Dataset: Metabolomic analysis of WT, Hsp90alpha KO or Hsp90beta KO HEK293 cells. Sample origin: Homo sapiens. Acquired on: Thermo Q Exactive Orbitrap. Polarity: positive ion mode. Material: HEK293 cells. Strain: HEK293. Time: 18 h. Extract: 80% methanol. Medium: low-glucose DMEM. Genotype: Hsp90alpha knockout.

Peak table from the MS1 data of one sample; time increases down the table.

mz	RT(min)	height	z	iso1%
249.983	8.89	3.1e4	-	-
384.034	8.89	3.0e4	-	-
104.992	8.91	1.6e5	-	-
251.125	8.91	4.0e4	-	-
248.027	8.91	3.0e4	-	-
200.023	8.93	2.3e5	1	6
246.108	8.93	3.4e4	-	-
222.005	8.96	3.4e5	1	6
102.131	8.96	3.9e4	-	-
225.029	8.96	3.5e4	-	-
308.048	8.96	3.1e4	-	-
89.115	8.96	2.9e4	-	-
282.068	8.98	2.9e4	-	-
206.027	9.00	7.0e4	-	-
230.113	9.00	4.8e4	-	-
203.103	9.02	2.1e5	1	15
247.079	9.02	2.1e5	1	10
132.066	9.02	1.5e5	-	-
276.082	9.02	1.0e5	-	-
298.046	9.02	7.3e4	-	-
106.086	9.02	6.5e4	-	-
152.038	9.02	6.1e4	-	-
254.100	9.02	5.4e4	-	-
218.113	9.02	3.4e4	-	-
197.090	9.04	2.9e5	1	7
186.112	9.04	9.8e4	-	-
293.063	9.04	5.9e4	-	-
219.071	9.04	4.7e4	-	-
203.015	9.06	1.5e5	-	-
272.134	9.06	7.3e4	-	-
117.066	9.06	5.7e4	-	-
287.074	9.06	5.1e4	-	-
281.113	9.06	4.9e4	-	-
255.107	9.06	3.6e4	-	-
191.040	9.06	3.6e4	-	-
279.001	9.06	3.3e4	-	-
211.088	9.08	2.3e5	-	-
107.967	9.08	5.3e4	-	-
378.132	9.08	4.2e4	-	-
271.097	9.08	3.1e4	-	-
205.068	9.11	3.0e5	1	6
147.076	9.11	1.8e5	-	-
191.128	9.11	3.1e4	-	-
270.106	9.11	2.9e4	-	-
197.058	9.13	1.1e5	-	-
248.124	9.13	8.5e4	-	-
194.048	9.13	6.2e4	-	-
186.107	9.13	4.5e4	-	-
406.131	9.13	3.8e4	-	-
281.054	9.15	9.0e4	-	-
262.981	9.15	8.9e4	-	-
265.077	9.15	4.6e4	-	-
80.948	9.15	4.0e4	-	-
197.053	9.15	3.4e4	-	-
303.036	9.15	3.0e4	-	-
148.993	9.17	3.3e4	-	-
207.097	9.21	6.9e4	-	-
434.109	9.21	4.1e4	-	-
179.994	9.21	4.0e4	-	-
185.092	9.21	3.7e4	-	-
380.166	9.21	3.5e4	-	-
464.102	9.21	3.1e4	-	-
429.092	9.23	1.4e5	1	17
412.127	9.23	9.5e4	1	21
388.139	9.23	9.4e4	-	-
389.142	9.23	5.3e4	-	-
247.004	9.23	4.2e4	-	-
390.145	9.26	3.9e5	1	19
128.953	9.26	2.2e5	-	-
260.171	9.26	6.4e4	-	-
159.076	9.26	4.9e4	-	-
126.074	9.28	4.2e4	-	-
181.163	9.28	3.3e4	-	-
177.087	9.30	1.6e5	-	-
247.129	9.30	7.2e4	-	-
371.113	9.30	4.6e4	-	-
247.140	9.32	2.1e5	1	11
401.214	9.32	5.6e4	-	-
166.045	9.32	5.0e4	-	-
331.099	9.32	3.2e4	-	-
229.118	9.34	1.2e5	1	14
286.053	9.34	9.4e4	-	-
286.003	9.34	7.8e4	-	-
270.025	9.34	5.7e4	-	-
397.045	9.34	4.6e4	-	-
391.027	9.34	4.4e4	-	-
102.131	9.34	4.0e4	-	-
250.150	9.34	4.0e4	-	-
250.009	9.34	3.6e4	-	-
149.027	9.36	3.3e5	-	-
148.097	9.36	2.1e5	-	-
183.043	9.36	1.7e5	-	-
204.009	9.36	1.6e5	-	-
245.026	9.36	1.1e5	-	-
375.063	9.36	8.1e4	-	-
369.046	9.36	6.8e4	-	-
206.102	9.36	5.7e4	-	-
353.081	9.36	5.3e4	-	-
167.053	9.36	5.2e4	-	-
243.109	9.36	4.7e4	-	-
74.024	9.36	3.7e4	-	-
254.080	9.36	3.5e4	-	-
294.994	9.36	2.9e4	-	-
350.154	9.38	7.1e4	-	-
225.991	9.38	5.2e4	-	-
256.090	9.38	5.1e4	-	-
227.007	9.38	4.8e4	-	-
457.111	9.38	3.1e4	-	-
250.139	9.38	3.1e4	-	-
267.975	9.38	3.0e4	-	-
234.108	9.41	6.9e4	-	-
146.019	9.41	5.6e4	-	-
390.083	9.41	3.4e4	-	-
261.144	9.43	9.9e4	-	-
285.059	9.43	7.9e4	-	-
326.085	9.43	7.8e4	-	-
290.159	9.43	7.2e4	-	-
269.081	9.43	6.9e4	-	-
164.930	9.43	3.7e4	-	-
307.040	9.43	3.5e4	-	-
252.144	9.43	3.3e4	-	-
286.139	9.43	2.8e4	-	-
198.089	9.45	1.3e5	-	-
375.198	9.45	1.0e5	-	-
113.034	9.45	3.5e4	-	-
308.091	9.45	3.5e4	-	-
369.224	9.45	3.4e4	-	-
138.103	9.45	3.2e4	-	-
279.038	9.45	2.8e4	-	-
147.022	9.47	7.8e4	-	-
341.086	9.47	6.3e4	-	-
467.119	9.47	4.6e4	-	-
235.080	9.47	4.6e4	-	-
188.128	9.47	3.9e4	-	-
262.128	9.47	3.6e4	-	-
365.069	9.47	3.6e4	-	-
216.033	9.47	3.5e4	-	-
213.098	9.49	1.8e5	-	-
283.102	9.49	1.1e5	-	-
114.055	9.49	7.9e4	-	-
356.078	9.49	7.7e4	-	-
72.055	9.49	7.1e4	-	-
362.094	9.49	5.4e4	-	-
124.039	9.49	5.2e4	-	-
219.134	9.49	4.9e4	-	-
271.060	9.49	4.1e4	-	-
236.113	9.49	3.9e4	-	-
338.050	9.49	3.8e4	-	-
103.125	9.49	3.4e4	-	-
293.052	9.49	2.9e4	-	-
116.107	9.51	1.3e5	-	-
253.061	9.51	5.8e4	-	-
380.148	9.51	5.7e4	-	-
410.176	9.51	5.4e4	-	-
411.161	9.53	4.0e5	1	16
296.065	9.53	2.4e5	-	-
307.110	9.53	2.3e5	-	-
537.194	9.53	1.6e5	-	-
668.264	9.53	1.1e5	-	-
221.018	9.53	8.7e4	-	-
433.143	9.53	7.8e4	-	-
199.001	9.53	6.8e4	-	-
255.093	9.53	6.6e4	-	-
138.091	9.53	6.6e4	-	-
646.281	9.53	6.0e4	-	-
177.425	9.53	5.3e4	-	-
345.136	9.53	5.1e4	-	-
205.118	9.53	3.3e4	-	-
673.300	9.55	2.5e5	1	13
515.212	9.55	2.4e5	-	-
271.071	9.55	1.5e5	-	-
438.179	9.55	1.3e5	-	-
361.113	9.55	7.1e4	-	-
79.886	9.55	5.8e4	-	-
485.753	9.55	5.0e4	-	-
804.369	9.57	1.3e5	-	-
131.084	9.57	1.0e5	-	-
432.162	9.57	7.6e4	-	-
782.387	9.59	1.6e5	-	-
392.189	9.59	1.3e5	-	-
80.028	9.61	1.4e5	-	-
128.070	9.61	1.4e5	-	-
136.089	9.61	1.3e5	-	-
548.270	9.61	1.2e5	-	-
395.219	9.61	1.0e5	-	-
743.869	9.61	9.2e4	2	97
137.071	9.61	9.0e4	-	-
259.107	9.61	6.0e4	-	-
132.106	9.61	5.9e4	-	-
92.837	9.61	3.7e4	-	-
132.043	9.63	1.4e5	-	-
80.747	9.63	1.4e5	-	-
733.379	9.63	1.1e5	-	-
563.231	9.63	1.1e5	-	-
77.662	9.63	5.6e4	-	-
850.939	9.63	4.9e4	-	-
93.737	9.63	3.2e4	-	-
132.094	9.65	3.1e5	-	-
918.493	9.65	3.0e5	2	68
132.056	9.65	1.9e5	-	-
984.026	9.65	1.6e5	-	-
131.870	9.65	1.5e5	-	-
135.084	9.65	1.1e5	-	-
984.527	9.65	6.4e4	-	-
420.259	9.65	6.0e4	-	-
861.429	9.65	4.3e4	-	-
77.511	9.65	4.0e4	-	-
852.957	9.67	2.6e5	2	93
249.156	9.67	2.3e5	-	-
798.413	9.67	2.2e5	2	83
473.188	9.67	1.9e5	-	-
787.924	9.67	1.5e5	-	-
196.494	9.67	1.2e5	-	-
929.982	9.67	6.0e4	-	-
79.178	9.69	3.8e5	-	-
133.061	9.69	2.8e5	-	-
863.948	9.69	2.4e5	2	56
929.482	9.69	1.6e5	-	-
80.751	9.69	6.8e4	-	-
609.792	9.69	6.1e4	-	-
806.397	9.69	6.0e4	-	-
104.284	9.69	6.0e4	-	-
72.055	9.71	2.6e5	-	-
417.200	9.71	1.6e5	-	-
132.286	9.71	1.4e5	-	-
675.326	9.71	1.3e5	-	-
420.151	9.71	1.2e5	-	-
715.805	9.71	1.2e5	-	-
140.002	9.71	1.0e5	-	-
613.302	9.71	5.5e4	-	-
104.286	9.71	5.4e4	-	-
132.088	9.73	3.9e5	-	-
522.274	9.73	1.8e5	-	-
732.878	9.73	1.6e5	-	-
177.075	9.73	1.5e5	-	-
388.492	9.73	1.1e5	-	-
678.836	9.73	6.4e4	-	-
551.220	9.73	5.3e4	-	-
715.893	9.75	2.8e5	-	-
190.130	9.75	1.9e5	-	-
810.406	9.75	1.9e5	-	-
574.461	9.75	1.3e5	-	-
80.748	9.75	1.1e5	-	-
303.543	9.75	9.6e4	-	-
87.079	9.77	2.8e5	-	-
130.063	9.77	1.0e5	-	-
172.661	9.77	6.9e4	-	-
202.180	9.79	1.6e5	-	-
100.483	9.79	1.2e5	-	-
73.515	9.79	7.7e4	-	-
130.162	9.79	7.3e4	-	-
259.060	9.79	5.8e4	-	-
97.076	9.79	5.6e4	-	-
329.218	9.79	4.9e4	-	-
170.032	9.81	3.4e5	-	-
156.069	9.81	2.7e5	-	-
405.858	9.81	1.7e5	-	-
307.110	9.81	1.6e5	-	-
212.185	9.81	1.5e5	-	-
97.780	9.81	7.1e4	-	-
408.140	9.81	6.4e4	-	-
405.209	9.81	5.5e4	-	-
98.060	9.81	4.7e4	-	-
95.060	9.83	3.7e5	-	-
126.055	9.83	2.3e5	-	-
462.179	9.83	1.4e5	-	-
109.621	9.83	1.4e5	-	-
133.105	9.83	1.3e5	-	-
168.077	9.83	1.2e5	-	-
274.071	9.83	1.1e5	-	-
214.067	9.83	6.7e4	-	-
134.077	9.85	2.6e5	-	-
380.151	9.85	2.0e5	-	-
132.117	9.85	2.0e5	-	-
318.097	9.85	1.9e5	-	-
331.110	9.85	1.9e5	-	-
309.128	9.85	1.8e5	-	-
176.041	9.85	1.6e5	-	-
295.098	9.85	1.5e5	-	-
350.154	9.85	1.4e5	-	-
91.052	9.85	1.2e5	-	-
113.215	9.87	2.7e5	-	-
132.063	9.87	1.9e5	-	-
132.044	9.87	1.6e5	-	-
327.008	9.87	1.5e5	-	-
143.081	9.87	1.4e5	-	-
333.128	9.87	1.4e5	-	-
140.739	9.87	1.2e5	-	-
120.056	9.87	1.2e5	-	-
405.879	9.87	1.1e5	-	-
128.143	9.87	8.4e4	-	-
112.050	9.87	8.3e4	-	-
326.237	9.87	4.5e4	-	-
83.209	9.87	4.4e4	-	-
93.044	9.87	4.0e4	-	-
274.012	9.87	3.6e4	-	-
262.128	9.89	2.5e5	-	-
103.058	9.89	1.8e5	-	-
174.063	9.89	1.8e5	-	-
284.135	9.89	1.8e5	-	-
103.633	9.89	1.7e5	-	-
305.069	9.89	9.6e4	-	-
158.037	9.89	8.5e4	-	-
259.190	9.89	5.2e4	-	-
187.265	9.89	4.9e4	-	-
132.090	9.91	1.9e5	-	-
144.982	9.91	1.8e5	-	-
130.086	9.91	1.8e5	-	-
272.017	9.91	1.6e5	-	-
230.045	9.91	1.5e5	-	-
124.189	9.91	1.4e5	-	-
213.098	9.91	1.1e5	-	-
137.071	9.91	1.1e5	-	-
251.054	9.91	1.1e5	-	-
103.261	9.91	3.2e4	-	-
291.021	9.93	3.9e5	-	-
156.082	9.93	3.8e5	-	-
267.032	9.93	3.1e5	-	-
366.116	9.93	2.5e5	-	-
156.085	9.93	1.9e5	-	-
234.077	9.93	1.7e5	-	-
311.146	9.93	1.6e5	-	-
111.055	9.93	1.5e5	-	-
194.033	9.93	1.4e5	-	-
230.140	9.93	1.2e5	-	-
377.202	9.93	1.2e5	-	-
116.143	9.93	1.0e5	-	-
400.109	9.93	9.5e4	-	-
123.100	9.93	9.0e4	-	-
285.060	9.93	8.6e4	-	-
82.052	9.93	8.6e4	-	-
277.162	9.93	8.0e4	-	-
440.142	9.93	7.8e4	-	-
75.063	9.93	7.5e4	-	-
124.039	9.93	7.3e4	-	-
172.152	9.93	7.1e4	-	-
259.060	9.93	6.5e4	-	-
120.073	9.93	6.4e4	-	-
120.080	9.93	5.3e4	-	-
111.030	9.95	2.1e5	-	-
173.021	9.95	1.3e5	-	-
321.016	9.95	8.3e4	-	-
366.070	9.95	8.2e4	-	-
253.077	9.95	7.5e4	-	-
156.102	9.95	7.5e4	-	-
154.097	9.95	6.3e4	-	-
373.322	9.95	5.9e4	-	-
186.185	9.95	5.1e4	-	-
386.090	9.95	3.5e4	-	-
429.157	9.95	3.3e4	-	-
169.986	9.97	2.6e5	-	-
153.991	9.97	1.6e5	-	-
240.084	9.97	9.8e4	-	-
334.126	9.97	8.6e4	-	-
298.020	9.97	8.1e4	-	-
128.082	9.97	7.3e4	-	-
453.175	9.97	7.1e4	-	-
246.145	9.97	6.8e4	-	-
335.094	9.97	6.1e4	-	-
275.059	9.97	5.8e4	-	-
98.123	9.97	5.8e4	-	-
124.076	9.97	5.3e4	-	-
113.071	9.97	5.2e4	-	-
491.084	9.97	5.0e4	-	-
196.064	9.99	2.0e5	-	-
138.066	9.99	1.5e5	-	-
310.120	9.99	1.4e5	-	-
194.084	9.99	9.6e4	-	-
385.129	9.99	8.5e4	-	-
142.086	9.99	8.1e4	-	-
136.112	9.99	6.4e4	-	-
138.055	9.99	6.0e4	-	-
416.036	9.99	5.8e4	-	-
132.286	9.99	4.5e4	-	-
257.023	10.01	1.7e5	-	-
366.043	10.01	1.6e5	-	-
111.026	10.01	1.4e5	-	-
163.071	10.01	1.1e5	-	-
404.020	10.01	1.0e5	-	-
453.081	10.01	9.0e4	-	-
250.067	10.01	8.7e4	-	-
189.030	10.01	8.6e4	-	-
140.010	10.01	8.1e4	-	-
382.008	10.01	7.8e4	-	-
481.091	10.01	7.3e4	-	-
111.024	10.01	7.2e4	-	-
125.090	10.01	5.8e4	-	-
333.086	10.01	5.3e4	-	-
104.107	10.01	4.8e4	-	-
109.076	10.01	4.8e4	-	-
382.038	10.03	3.6e5	-	-
365.105	10.03	3.6e5	-	-
230.186	10.03	1.6e5	-	-
151.054	10.03	1.5e5	-	-
195.088	10.03	1.0e5	-	-
189.123	10.03	9.8e4	-	-
141.066	10.03	9.0e4	-	-
594.117	10.03	8.4e4	-	-
420.014	10.03	7.9e4	-	-
606.106	10.03	7.2e4	-	-
